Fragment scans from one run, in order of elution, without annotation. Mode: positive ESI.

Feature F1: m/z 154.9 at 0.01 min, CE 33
108.9 13
109.9 10
121.9 4
123.0 6
126.0 4
127.0 6
136.0 79
136.9 100
138.0 5
154.8 8

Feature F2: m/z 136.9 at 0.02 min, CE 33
118.9 100

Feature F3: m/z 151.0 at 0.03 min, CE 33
122.1 9
123.0 50
124.0 4
131.9 17
132.8 100
151.0 24

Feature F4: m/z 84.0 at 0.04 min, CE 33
83.8 100

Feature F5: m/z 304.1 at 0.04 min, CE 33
199.2 21
285.3 3
286.2 10
286.9 100

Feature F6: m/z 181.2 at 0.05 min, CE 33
132.0 5
133.0 60
134.0 100
135.0 28
162.1 8
162.9 19
164.0 4

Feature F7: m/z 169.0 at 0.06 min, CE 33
85.0 3
122.0 6
123.0 6
139.9 10
141.0 100
150.0 29
151.0 57
152.0 18

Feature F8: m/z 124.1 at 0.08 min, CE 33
67.9 9
106.1 7
107.0 100
123.9 69

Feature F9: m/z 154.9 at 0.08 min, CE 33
108.0 3
109.0 10
110.0 9
125.9 3
127.0 3
135.8 100
136.9 54
138.0 7
155.0 4

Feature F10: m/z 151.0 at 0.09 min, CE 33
89.0 5
105.0 4
106.9 5
122.0 14
122.9 100
123.9 13
131.0 4
131.9 58
132.8 48
134.0 4
151.1 33

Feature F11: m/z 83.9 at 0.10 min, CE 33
83.9 100

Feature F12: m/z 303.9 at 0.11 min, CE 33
199.1 22
286.2 26
287.0 100

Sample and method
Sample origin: Nicotiana tabacum
Material: leaf
Strain: White Burley
Method: LC-MS positive ion mode, Thermo LTQ
Title: M-CMV infected Nicotiana tabacum
